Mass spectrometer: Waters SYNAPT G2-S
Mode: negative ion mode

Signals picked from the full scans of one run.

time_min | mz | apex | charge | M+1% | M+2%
7.27 | 241.087 | 3.3e4 | - | - | -
7.27 | 817.343 | 2.9e4 | 1 | 45 | 12
7.27 | 314.043 | 1.1e4 | - | - | -
7.29 | 525.139 | 2.3e4 | 1 | 27 | -
7.29 | 285.040 | 1.8e4 | 1 | 15 | -
7.29 | 365.233 | 1.7e4 | - | - | -
7.31 | 498.289 | 3.0e5 | 1 | 24 | -
7.31 | 847.354 | 1.0e5 | 1 | 49 | 12
7.31 | 299.056 | 3.8e4 | 1 | 13 | -
7.35 | 877.364 | 1.8e5 | 1 | 47 | 12
7.35 | 375.184 | 2.8e4 | 1 | 20 | -
7.37 | 327.217 | 2.4e4 | 1 | 18 | -
7.39 | 517.316 | 9.1e4 | 1 | 28 | -
7.39 | 525.139 | 2.4e4 | 1 | 23 | -
7.40 | 487.306 | 1.4e5 | 1 | 26 | -
7.40 | 443.316 | 2.7e4 | 1 | 29 | -
7.40 | 555.293 | 1.7e4 | 1 | 32 | 9
7.40 | 703.325 | 1.2e4 | 1 | 38 | -
7.40 | 413.123 | 9.8e3 | - | - | -
7.42 | 503.337 | 1.3e5 | 1 | 27 | 5
7.42 | 297.113 | 9.1e4 | 1 | 16 | -
7.42 | 811.306 | 2.3e4 | 1 | 46 | 13
7.42 | 571.323 | 1.0e4 | 1 | 36 | -
7.46 | 283.024 | 2.4e4 | - | - | -
7.46 | 331.248 | 2.2e4 | - | - | -
7.46 | 295.609 | 1.4e4 | 2 | 35 | -
7.46 | 423.274 | 1.1e4 | 1 | 27 | -
7.47 | 501.321 | 1.5e5 | 1 | 26 | -
7.47 | 457.332 | 2.6e4 | 1 | 31 | -
7.47 | 841.316 | 2.3e4 | 1 | 46 | 14
7.47 | 403.269 | 1.8e4 | 1 | 21 | -
7.47 | 569.308 | 1.8e4 | 1 | 31 | -
7.47 | 242.176 | 9.8e3 | - | - | -
7.49 | 469.226 | 2.5e4 | 1 | 25 | -
7.51 | 619.384 | 3.1e4 | 1 | 35 | 7
7.51 | 455.279 | 1.1e4 | - | - | -
7.51 | 407.280 | 1.1e4 | - | - | -
7.54 | 473.326 | 5.0e4 | 1 | 25 | -
7.54 | 681.421 | 1.2e4 | - | - | -
7.54 | 485.290 | 1.0e4 | 1 | 29 | -
7.55 | 499.305 | 3.8e4 | 1 | 29 | -
7.55 | 285.077 | 2.7e4 | - | - | -
7.57 | 403.248 | 1.9e4 | 1 | 28 | -
7.57 | 679.368 | 1.1e4 | - | - | -
7.59 | 437.221 | 1.4e4 | 1 | 19 | -
7.60 | 501.321 | 3.8e5 | 1 | 27 | 8
7.60 | 329.233 | 9.2e4 | 1 | 15 | 2
7.60 | 569.309 | 2.6e4 | 1 | 31 | -
7.60 | 487.342 | 2.6e4 | 1 | 28 | -
7.60 | 457.332 | 2.6e4 | 1 | 29 | -
7.60 | 568.330 | 1.9e4 | 1 | 24 | -
7.62 | 487.305 | 8.2e4 | 1 | 27 | -
7.64 | 257.082 | 1.8e5 | 1 | 12 | -
7.64 | 473.326 | 1.7e4 | 1 | 32 | -
7.64 | 687.331 | 1.2e4 | 1 | 38 | -
7.64 | 503.300 | 1.1e4 | 1 | 33 | -
7.66 | 407.280 | 7.1e5 | 1 | 21 | 3
7.66 | 815.566 | 8.2e4 | 1 | 48 | -
7.66 | 515.300 | 7.7e4 | 1 | 28 | -
7.66 | 837.547 | 5.1e4 | 1 | 44 | 12
7.66 | 453.285 | 3.0e4 | 1 | 27 | -
7.66 | 475.267 | 2.3e4 | - | - | -
7.67 | 229.144 | 1.9e5 | 1 | 10 | -
7.67 | 251.126 | 3.5e4 | 1 | 11 | -
7.67 | 633.400 | 2.3e4 | - | - | -
7.67 | 349.201 | 1.4e4 | 1 | 22 | -
7.67 | 793.436 | 1.3e4 | - | - | -
7.69 | 471.241 | 1.6e5 | 1 | 21 | 7
7.69 | 767.456 | 6.4e4 | 1 | 40 | -
7.69 | 493.223 | 1.8e4 | 1 | 29 | -
7.72 | 527.268 | 6.5e4 | 1 | 27 | 9
7.72 | 287.223 | 1.5e4 | - | - | -
7.72 | 549.249 | 1.3e4 | 1 | 29 | -
7.74 | 296.617 | 1.4e5 | 2 | 29 | -
7.74 | 545.314 | 9.0e4 | 1 | 27 | 9
7.74 | 616.222 | 2.3e4 | 1 | 33 | 13
7.74 | 499.271 | 1.2e4 | - | - | -
7.74 | 681.420 | 1.2e4 | - | - | -
7.77 | 267.066 | 3.7e4 | - | - | -
7.79 | 489.321 | 5.1e4 | 1 | 28 | -
7.80 | 861.243 | 1.6e5 | 1 | 36 | 10
7.80 | 883.225 | 1.5e4 | 1 | 49 | -
7.80 | 513.288 | 1.2e4 | - | - | -
7.82 | 485.290 | 1.4e5 | 1 | 27 | -
7.82 | 553.277 | 1.2e4 | 1 | 30 | -
7.82 | 441.300 | 1.1e4 | 1 | 30 | -
7.84 | 353.139 | 1.5e5 | 1 | 17 | -
7.84 | 529.283 | 3.9e4 | 1 | 28 | 7
7.84 | 517.316 | 2.9e4 | 1 | 32 | 8
7.86 | 407.279 | 5.6e5 | 1 | 20 | 3
7.86 | 524.231 | 4.3e4 | 1 | 28 | -
7.86 | 837.546 | 3.4e4 | - | - | -
7.86 | 475.267 | 3.2e4 | 1 | 27 | -
7.86 | 453.285 | 3.2e4 | 1 | 24 | -
7.86 | 793.295 | 1.3e4 | 1 | 44 | -
7.87 | 405.264 | 2.8e5 | 1 | 21 | -
7.87 | 1043.539 | 1.1e5 | 1 | 50 | 13
7.87 | 403.248 | 2.6e4 | 1 | 33 | -
7.87 | 835.531 | 2.1e4 | 1 | 42 | -
7.87 | 473.251 | 1.5e4 | 1 | 27 | -
7.87 | 833.515 | 1.3e4 | 1 | 54 | -
7.87 | 419.210 | 1.2e4 | 1 | 26 | -
7.90 | 487.341 | 1.8e4 | 1 | 32 | -
7.92 | 471.311 | 6.0e4 | 1 | 28 | -
7.92 | 499.306 | 3.0e4 | 1 | 29 | -
7.92 | 485.326 | 2.3e4 | 1 | 29 | -
7.94 | 957.503 | 1.4e4 | 1 | 55 | -
7.95 | 351.181 | 3.1e4 | 1 | 19 | -
7.97 | 501.321 | 2.0e5 | 1 | 27 | -
7.97 | 569.309 | 1.5e4 | 1 | 33 | -
7.97 | 538.319 | 9.9e3 | 1 | 34 | -
7.99 | 407.279 | 3.4e4 | 1 | 22 | -
7.99 | 400.216 | 1.8e4 | 1 | 19 | -
8.00 | 503.336 | 1.2e5 | 1 | 27 | -
8.00 | 809.467 | 4.4e4 | 1 | 40 | 10
8.00 | 651.409 | 1.6e4 | 1 | 32 | -
8.00 | 485.290 | 1.3e4 | - | - | -
8.00 | 571.323 | 9.8e3 | 1 | 32 | 7
8.02 | 941.508 | 3.1e5 | 1 | 47 | 12
8.02 | 499.306 | 7.8e4 | 1 | 30 | -
8.02 | 855.472 | 2.6e4 | 1 | 42 | 15
8.02 | 767.456 | 1.3e4 | 1 | 43 | 12
8.02 | 727.238 | 1.1e4 | 1 | 43 | -
8.04 | 1013.529 | 2.8e4 | 1 | 56 | 18
8.04 | 987.514 | 9.8e3 | - | - | -
8.06 | 421.259 | 2.5e4 | - | - | -
8.06 | 269.131 | 1.6e4 | 1 | 16 | -
8.06 | 403.215 | 9.7e3 | - | - | -
8.08 | 487.342 | 3.9e4 | 1 | 27 | -
8.08 | 299.056 | 3.2e4 | - | - | -
8.08 | 461.254 | 2.2e4 | 1 | 26 | -
8.08 | 469.295 | 1.5e4 | 1 | 30 | -
8.10 | 501.321 | 4.9e5 | 1 | 27 | -
8.10 | 317.176 | 8.1e4 | 1 | 16 | 2
8.10 | 515.302 | 5.6e4 | 1 | 28 | -
8.10 | 535.363 | 3.2e4 | 1 | 31 | -
8.10 | 487.306 | 3.1e4 | 1 | 28 | -
8.10 | 569.308 | 2.1e4 | 1 | 32 | -
8.14 | 473.327 | 3.1e5 | 1 | 25 | 4
8.14 | 405.264 | 2.7e5 | 1 | 20 | -
8.14 | 651.410 | 8.8e4 | 1 | 34 | 8
8.14 | 541.314 | 1.9e4 | 1 | 31 | -
8.14 | 605.405 | 1.4e4 | 1 | 35 | -
8.14 | 901.577 | 1.2e4 | 1 | 52 | 21
8.15 | 509.257 | 1.1e4 | 1 | 26 | -
8.17 | 911.498 | 1.2e5 | 1 | 46 | 12
8.17 | 451.269 | 1.8e4 | 1 | 27 | -
8.17 | 403.248 | 1.0e4 | 1 | 33 | -
8.19 | 517.316 | 8.0e5 | 1 | 28 | 4
8.19 | 585.303 | 3.0e4 | 1 | 33 | 7
8.19 | 795.451 | 1.8e4 | 1 | 41 | -
8.20 | 665.426 | 3.6e4 | 1 | 35 | -
8.20 | 1043.540 | 2.1e4 | 1 | 52 | 17
8.20 | 351.181 | 1.2e4 | 1 | 19 | -
8.22 | 403.215 | 4.8e4 | 1 | 18 | -
8.22 | 209.155 | 3.9e4 | - | - | -
8.22 | 503.336 | 2.1e4 | 1 | 28 | -
8.24 | 487.342 | 2.2e5 | 1 | 26 | 4
8.24 | 471.311 | 4.8e4 | 1 | 28 | -
8.24 | 555.329 | 1.5e4 | 1 | 38 | -
8.27 | 485.290 | 4.5e4 | 1 | 27 | -
8.27 | 485.326 | 2.1e4 | 1 | 31 | -
8.27 | 365.197 | 1.5e4 | 1 | 20 | -
8.27 | 765.441 | 1.2e4 | - | - | -
8.28 | 473.327 | 2.0e5 | 1 | 27 | 4
8.28 | 407.280 | 1.9e5 | 1 | 20 | 3
8.28 | 499.306 | 4.2e4 | 1 | 28 | -
8.28 | 479.292 | 2.2e4 | 1 | 25 | -
8.30 | 487.305 | 4.0e4 | 1 | 27 | -
8.32 | 402.231 | 1.2e4 | - | - | -
8.32 | 509.288 | 1.1e4 | - | - | -
8.34 | 501.321 | 7.2e4 | 1 | 29 | 8
8.34 | 467.279 | 1.7e4 | - | - | -
8.34 | 617.293 | 1.7e4 | 1 | 34 | -
8.34 | 293.086 | 1.3e4 | - | - | -
8.35 | 1013.529 | 1.4e4 | 1 | 47 | -
8.37 | 487.342 | 8.3e5 | 1 | 27 | 4
8.37 | 395.310 | 3.4e5 | 1 | 21 | -
8.37 | 596.322 | 3.0e4 | 1 | 36 | -
8.37 | 555.329 | 2.7e4 | 1 | 32 | -
8.37 | 463.297 | 2.1e4 | - | - | -
8.39 | 391.285 | 6.8e4 | 1 | 22 | -
8.39 | 647.378 | 1.8e4 | 1 | 36 | -
8.39 | 389.269 | 1.7e4 | - | - | -
8.40 | 455.241 | 2.6e4 | 1 | 23 | -
8.40 | 993.641 | 2.0e4 | - | - | -
8.40 | 447.238 | 9.9e3 | 1 | 27 | -
8.42 | 485.326 | 4.3e5 | 1 | 26 | -
8.42 | 471.311 | 1.5e5 | 1 | 25 | -
8.42 | 441.336 | 9.4e4 | 1 | 26 | -
8.42 | 553.313 | 2.9e4 | 1 | 34 | -
8.42 | 283.061 | 1.9e4 | - | - | -
8.42 | 483.277 | 1.4e4 | 1 | 29 | -
8.45 | 339.123 | 1.7e5 | - | - | -
8.47 | 499.306 | 2.6e5 | 1 | 27 | 8
8.47 | 851.477 | 1.4e5 | 1 | 42 | 11
8.47 | 897.482 | 8.4e4 | 1 | 45 | 13
8.47 | 809.467 | 4.7e4 | 1 | 43 | 12
8.47 | 515.300 | 3.0e4 | 1 | 30 | -
8.47 | 567.293 | 9.7e3 | 1 | 35 | -
